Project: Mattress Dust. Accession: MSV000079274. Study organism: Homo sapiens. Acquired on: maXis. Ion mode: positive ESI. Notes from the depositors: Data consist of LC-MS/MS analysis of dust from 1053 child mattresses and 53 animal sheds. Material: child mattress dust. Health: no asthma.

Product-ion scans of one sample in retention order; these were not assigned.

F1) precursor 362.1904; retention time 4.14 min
227.0572 <33>
233.0669 <29>
245.0704 <30>
362.1896 <100>

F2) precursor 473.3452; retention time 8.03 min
113.9624 <4>
115.9636 <9>
183.0685 <6>
209.0846 <4>
473.3444 <100>

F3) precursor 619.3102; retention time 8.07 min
499.3553 <8>
619.3093 <100>

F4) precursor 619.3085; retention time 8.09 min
239.0813 <3>
499.3576 <7>
500.3606 <3>
539.3466 <2>
619.3087 <100>

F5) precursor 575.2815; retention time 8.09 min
455.3296 <10>
495.3216 <6>
575.2817 <100>

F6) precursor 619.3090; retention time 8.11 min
265.1033 <2>
499.3602 <7>
500.3544 <3>
539.3593 <1>
619.3099 <100>

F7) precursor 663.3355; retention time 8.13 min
265.1035 <1>
543.3826 <3>
544.3833 <1>
563.4005 <2>
583.3745 <1>
661.4240 <2>
663.3373 <100>

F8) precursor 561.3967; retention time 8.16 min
561.3967 <100>

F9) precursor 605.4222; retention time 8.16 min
177.1092 <5>
605.4247 <100>

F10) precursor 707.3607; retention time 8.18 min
133.0846 <2>
587.4076 <4>
605.4178 <4>
606.4285 <4>
607.4291 <3>
707.3618 <100>

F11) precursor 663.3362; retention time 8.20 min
543.3876 <8>
663.3361 <100>

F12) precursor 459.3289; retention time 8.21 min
354.3355 <14>
457.3174 <3>
459.3300 <100>

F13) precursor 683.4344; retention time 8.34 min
683.4339 <100>

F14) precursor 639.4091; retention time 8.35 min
333.1833 <4>
639.4078 <100>

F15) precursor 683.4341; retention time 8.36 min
597.3264 <2>
683.4339 <100>

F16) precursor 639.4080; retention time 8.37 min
639.4081 <100>

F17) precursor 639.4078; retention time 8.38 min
199.0938 <2>
639.4081 <100>

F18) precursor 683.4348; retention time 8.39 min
683.4343 <100>

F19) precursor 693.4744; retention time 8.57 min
133.0839 <1>
693.4743 <100>

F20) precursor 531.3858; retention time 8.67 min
473.3453 <5>
529.3684 <4>
531.3857 <100>

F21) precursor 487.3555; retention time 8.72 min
429.3185 <11>
430.3251 <2>
485.3459 <2>
487.3550 <100>

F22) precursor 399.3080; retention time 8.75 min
297.2772 <6>
341.2725 <3>
399.3059 <100>

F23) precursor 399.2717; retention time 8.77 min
341.2644 <9>
399.2719 <100>

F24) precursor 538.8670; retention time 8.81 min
133.0854 <51>
144.0786 <27>
177.1136 <41>
188.1023 <20>
221.1396 <32>
289.1616 <25>
331.1714 <24>
333.1840 <24>
340.3183 <100>
341.3258 <22>
377.2072 <39>

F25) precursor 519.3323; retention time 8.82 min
133.0857 <6>
144.0751 <10>
160.9731 <9>
162.9657 <4>
162.9908 <6>
166.0938 <4>
177.1116 <10>
188.1033 <4>
210.1150 <7>
221.1419 <4>
289.1634 <7>
359.2099 <6>
375.2081 <8>
377.2121 <8>
437.2326 <4>
516.8221 <5>
517.3694 <34>
519.3314 <100>

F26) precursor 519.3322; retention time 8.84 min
133.0857 <4>
144.0751 <6>
162.9886 <9>
177.1137 <6>
188.1010 <5>
233.0660 <5>
331.1780 <5>
333.1831 <5>
359.2060 <7>
359.2412 <6>
377.2137 <5>
421.2237 <4>
463.2439 <4>
516.8238 <4>
517.3694 <30>
519.3318 <100>

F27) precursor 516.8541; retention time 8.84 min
133.0848 <100>
134.0907 <41>
144.0730 <95>
166.0889 <52>
177.1125 <96>
331.1714 <43>
333.1862 <44>
375.2066 <46>
377.2092 <49>

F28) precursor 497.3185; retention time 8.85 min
133.0858 <5>
144.0766 <5>
166.0855 <3>
177.1102 <5>
289.1610 <5>
333.1898 <4>
377.2111 <3>
399.2725 <4>
481.2574 <7>
494.3135 <5>
497.3181 <100>

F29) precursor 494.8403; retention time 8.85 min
102.0727 <30>
133.0859 <85>
144.0751 <100>
166.0888 <40>
177.1118 <93>
188.1036 <69>
221.1382 <27>
289.1606 <33>
333.1911 <88>
375.1989 <28>
377.2168 <42>
417.1699 <28>
421.2408 <38>
427.2099 <41>
437.2312 <40>
481.2611 <37>

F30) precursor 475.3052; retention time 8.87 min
133.0879 <5>
144.0791 <4>
166.0896 <3>
221.1355 <6>
282.2793 <7>
289.1601 <6>
311.2886 <4>
312.2951 <3>
333.1845 <6>
377.2163 <4>
472.2994 <6>
472.7964 <3>
473.3485 <13>
475.3036 <100>

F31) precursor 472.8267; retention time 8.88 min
133.0856 <75>
144.0757 <28>
166.0886 <20>
177.1105 <30>
221.1361 <20>
282.2768 <27>
311.2952 <35>
333.1868 <36>
377.2176 <27>
471.2346 <100>

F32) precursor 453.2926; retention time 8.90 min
133.0838 <8>
144.0764 <8>
333.1876 <8>
369.2925 <15>
370.2991 <8>
371.3016 <8>
450.7813 <9>
453.2918 <100>

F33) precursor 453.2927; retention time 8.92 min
144.0753 <9>
221.1367 <9>
369.2948 <25>
370.3004 <39>
377.2080 <14>
453.2921 <100>

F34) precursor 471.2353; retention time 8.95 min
133.0867 <5>
142.9385 <15>
195.1242 <5>
391.2728 <6>
471.2354 <100>

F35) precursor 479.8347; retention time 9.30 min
133.0874 <100>
144.0797 <39>
177.1106 <78>
221.1339 <52>
333.1831 <32>
377.2177 <38>
421.2417 <39>

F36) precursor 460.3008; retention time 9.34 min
133.0838 <12>
144.0797 <7>
177.1071 <12>
221.1387 <11>
333.1902 <8>
377.2125 <7>
457.7819 <7>
460.2973 <100>

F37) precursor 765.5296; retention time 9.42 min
677.4771 <3>
765.5313 <100>

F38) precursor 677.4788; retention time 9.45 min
677.4796 <100>
677.9331 <3>

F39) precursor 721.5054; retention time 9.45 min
133.0837 <1>
721.5067 <100>

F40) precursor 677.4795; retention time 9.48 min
675.4396 <1>
677.4808 <100>
